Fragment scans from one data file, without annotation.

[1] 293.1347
68.050[0.59] 83.050[0.63] 133.086[0.97] 191.016[0.65] 243.135[1.00]

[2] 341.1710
106.065[0.69] 120.081[0.30] 134.060[0.56] 148.076[1.00] 291.171[0.41]

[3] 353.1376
102.038[0.32] 114.055[0.50] 132.048[0.37] 303.138[1.00]

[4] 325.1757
122.097[0.35] 150.092[0.88] 156.138[0.22] 261.160[0.23] 275.176[1.00]

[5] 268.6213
80.142[0.72] 87.416[0.76] 107.182[0.78] 218.621[1.00]

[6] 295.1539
128.062[0.36] 143.086[1.00] 199.112[0.62] 231.138[0.53] 245.154[0.85]

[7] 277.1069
85.102[0.23] 129.070[1.00] 213.128[0.23] 227.107[0.43]

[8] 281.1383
57.071[0.33] 87.045[0.44] 103.039[0.67] 143.086[0.54] 165.076[1.00] 199.112[0.28]
231.138[0.31]

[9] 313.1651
61.516[0.82] 127.591[0.81] 259.509[0.82] 263.165[1.00]

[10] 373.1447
79.055[0.36] 91.055[0.35] 96.081[0.53] 164.071[1.00] 323.145[0.43]

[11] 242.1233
95.016[0.32] 102.055[0.60] 192.051[0.27] 192.123[1.00]

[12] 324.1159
73.029[0.72] 100.076[1.00] 115.076[0.46] 156.139[0.45] 172.097[0.67] 274.116[0.55]

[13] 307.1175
91.055[0.61] 143.086[0.26] 229.123[0.50] 257.117[1.00]

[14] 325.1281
91.055[0.24] 95.050[0.40] 229.123[0.27] 275.128[1.00]

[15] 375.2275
86.097[0.78] 91.055[0.91] 109.045[0.38] 233.165[0.47] 325.227[1.00]

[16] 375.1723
84.081[1.00] 117.055[0.30] 325.172[0.54]

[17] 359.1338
57.034[0.95] 91.055[0.47] 99.081[0.89] 158.118[1.00] 309.134[0.53]

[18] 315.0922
71.050[0.27] 103.039[0.59] 115.039[0.50] 191.055[0.74] 265.092[1.00]

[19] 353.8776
92.083[0.47] 174.993[1.00] 303.878[0.52]

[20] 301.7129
80.178[0.91] 135.055[0.95] 251.713[1.00]

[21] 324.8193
95.423[0.94] 138.034[1.00] 274.819[0.97]

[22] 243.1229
57.034[1.00] 67.055[0.36] 81.070[0.50] 99.081[0.48] 109.101[0.38] 175.076[0.35]
193.123[0.90]

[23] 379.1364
116.071[1.00] 212.201[0.75] 329.136[0.28]

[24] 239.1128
87.045[0.66] 98.984[0.75] 133.086[1.00] 189.113[0.48]

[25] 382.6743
91.055[0.56] 219.609[0.63] 223.094[1.00] 332.674[0.77]

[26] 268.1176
59.745[0.62] 109.101[0.64] 217.828[0.65] 218.118[1.00]

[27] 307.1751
81.071[0.35] 95.086[0.56] 165.128[0.48] 193.123[0.47] 257.175[1.00]

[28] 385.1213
100.157[0.96] 191.354[0.88] 335.121[1.00]

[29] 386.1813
81.071[0.40] 151.096[0.57] 171.117[0.27] 231.102[0.46] 336.181[1.00]

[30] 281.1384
89.060[0.62] 133.086[0.43] 143.086[1.00] 231.138[0.92]

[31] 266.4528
71.086[1.00] 83.086[0.30] 123.081[0.26] 169.196[0.40]

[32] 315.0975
219.092[0.27] 221.108[0.44] 265.098[1.00]

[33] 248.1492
55.055[0.33] 67.055[0.32] 91.055[0.23] 107.086[0.36] 135.117[0.60] 198.149[1.00]

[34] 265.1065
95.049[0.61] 124.112[0.57] 169.101[0.55] 215.017[0.89] 215.107[1.00]

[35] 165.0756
59.050[1.00] 103.076[0.33] 115.076[0.55]

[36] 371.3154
67.055[0.43] 79.055[0.32] 81.070[0.55] 95.086[0.48] 107.086[0.32] 282.279[0.24]
303.305[0.76] 321.315[1.00]

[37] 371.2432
152.082[0.58] 216.940[1.00] 321.243[0.84]

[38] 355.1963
55.019[0.32] 100.076[0.54] 117.091[1.00] 161.117[0.37] 175.133[0.71] 233.175[0.32]
305.196[0.36]

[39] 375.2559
55.754[0.52] 75.821[0.56] 81.070[1.00] 219.748[0.66] 325.256[0.77]

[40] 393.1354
68.920[0.29] 105.034[0.37] 213.026[0.33] 343.135[1.00]

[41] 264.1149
83.086[0.48] 209.038[0.45] 214.115[1.00]

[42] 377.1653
57.034[0.29] 99.044[0.29] 207.122[0.32] 309.155[0.32] 327.165[1.00]

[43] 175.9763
66.963[0.91] 81.496[0.94] 125.976[1.00]

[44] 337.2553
84.017[0.62] 97.264[0.64] 177.112[1.00] 287.255[0.62]

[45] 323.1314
57.378[0.92] 130.638[0.90] 151.600[0.88] 201.164[0.95] 273.131[1.00]

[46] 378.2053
196.493[0.50] 213.186[1.00] 328.205[0.54]

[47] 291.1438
91.055[0.59] 105.070[0.69] 168.095[0.62] 201.015[0.73] 241.144[1.00]

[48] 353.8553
57.071[0.63] 85.102[0.49] 101.096[0.32] 163.133[1.00] 211.856[0.52] 303.855[0.22]

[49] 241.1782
71.316[0.91] 105.720[0.88] 191.178[1.00]

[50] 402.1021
53.128[0.72] 99.267[0.75] 176.444[0.79] 352.102[1.00]

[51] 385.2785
67.055[0.83] 153.063[0.78] 217.102[1.00] 248.224[0.76] 335.279[0.77]

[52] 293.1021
100.145[0.23] 173.940[0.24] 215.107[0.31] 243.102[1.00]

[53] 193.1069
69.071[1.00] 113.060[0.83] 141.044[0.92] 143.107[0.95]

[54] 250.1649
67.055[1.00] 72.938[0.66] 79.055[0.47] 107.951[0.37] 121.101[0.48] 125.961[0.54]
131.974[0.27] 135.946[0.53] 153.956[0.54] 158.962[0.99] 200.165[0.75]

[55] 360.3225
71.086[1.00] 85.102[0.96] 107.070[0.82] 310.322[0.40]

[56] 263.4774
83.600[0.52] 105.045[0.56] 152.063[0.55] 213.477[1.00]

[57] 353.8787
79.055[0.56] 103.054[0.51] 111.044[0.33] 115.054[0.51] 129.070[0.73] 155.086[0.40]
157.101[1.00] 197.096[0.32] 303.879[0.25]

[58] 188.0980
59.050[0.92] 80.050[0.54] 117.091[0.38] 126.055[1.00] 138.098[0.35]

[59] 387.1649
117.091[0.58] 183.095[0.48] 189.112[1.00] 337.165[0.60]

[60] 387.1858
55.019[0.38] 100.076[0.45] 115.076[0.38] 189.112[1.00] 266.188[0.35] 337.186[0.76]

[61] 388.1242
64.440[0.38] 91.055[0.41] 181.065[0.41] 212.533[1.00] 338.124[0.43]

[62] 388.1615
83.117[0.52] 175.133[0.86] 263.186[0.73] 321.134[1.00] 338.161[0.86]

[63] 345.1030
58.066[0.62] 79.055[0.35] 197.029[0.43] 224.053[0.43] 229.019[1.00] 243.035[0.41]
295.103[0.39]

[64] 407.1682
56.050[0.29] 70.066[0.35] 88.076[1.00] 212.238[0.31] 240.232[0.92] 357.168[0.44]

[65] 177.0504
56.943[0.26] 71.050[0.25] 89.964[0.24] 115.980[0.38] 127.050[1.00]

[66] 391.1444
57.034[0.41] 87.045[0.29] 89.060[0.43] 121.050[0.26] 341.144[1.00]

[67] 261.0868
77.039[0.24] 80.050[0.33] 92.050[1.00] 117.057[0.23] 128.050[0.54] 133.076[0.72]
146.060[0.30] 167.073[0.30] 169.076[0.62] 181.076[0.47] 211.087[0.54]

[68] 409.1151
65.123[0.38] 158.073[0.39] 287.147[0.85] 359.115[1.00]

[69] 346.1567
64.404[0.34] 169.075[0.36] 215.126[1.00] 296.157[0.38]

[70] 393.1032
106.053[0.51] 120.045[0.35] 139.063[0.94] 140.071[0.35] 162.079[0.39] 168.066[0.49]
181.074[0.31] 325.092[0.27] 327.122[1.00] 343.103[0.24]

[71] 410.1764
56.050[0.27] 67.055[0.24] 70.066[0.49] 74.061[0.51] 114.055[0.49] 130.050[0.33]
142.050[0.42] 360.176[1.00]

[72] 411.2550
57.071[1.00] 69.070[0.25] 83.086[0.31] 89.060[0.72] 117.091[0.32] 361.255[0.50]

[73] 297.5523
59.345[0.87] 105.557[0.89] 130.161[1.00] 247.552[0.97]

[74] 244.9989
94.817[0.92] 100.152[0.97] 110.458[1.00] 194.999[0.99]

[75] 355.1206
88.022[1.00] 171.275[0.46] 305.121[0.49]

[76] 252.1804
60.045[0.22] 67.055[0.73] 79.055[0.96] 86.061[0.59] 114.128[0.45] 138.128[0.78]
139.112[1.00] 170.117[0.26] 202.180[0.59]

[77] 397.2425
75.045[0.46] 87.045[0.47] 97.065[0.54] 101.096[1.00] 173.118[0.58] 271.190[0.27]
347.243[0.74]

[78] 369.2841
69.071[0.35] 83.086[0.40] 85.102[1.00] 107.071[0.78] 127.148[0.43] 139.043[0.44]
319.284[0.37]

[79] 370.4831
106.615[0.37] 189.277[0.38] 219.824[0.46] 247.071[1.00] 320.483[0.37]

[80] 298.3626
107.046[0.84] 117.267[0.86] 151.037[0.98] 158.817[1.00] 248.363[0.91]

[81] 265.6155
56.050[0.43] 70.066[1.00] 101.060[0.59] 215.615[0.48]

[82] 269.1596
84.819[0.52] 101.060[0.58] 139.849[0.54] 219.160[1.00]

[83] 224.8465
67.566[0.84] 101.060[1.00] 140.394[0.87] 174.846[0.87]

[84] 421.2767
55.055[0.73] 101.060[1.00] 371.277[0.42]

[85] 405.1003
99.044[0.40] 115.039[0.41] 149.082[0.28] 235.082[1.00] 355.100[0.30]

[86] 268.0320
71.018[0.27] 89.060[1.00] 133.086[0.91] 189.113[0.43] 195.123[0.38] 218.032[0.32]

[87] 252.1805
57.071[0.32] 142.159[0.41] 202.180[1.00]

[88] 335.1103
83.564[0.54] 104.760[0.50] 159.042[0.53] 212.791[0.64] 285.110[1.00]

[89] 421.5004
168.108[1.00] 310.551[0.98] 371.500[0.98]

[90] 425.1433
72.937[0.31] 304.275[0.31] 375.143[1.00]

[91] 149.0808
57.034[1.00] 81.070[0.33] 99.081[0.80]
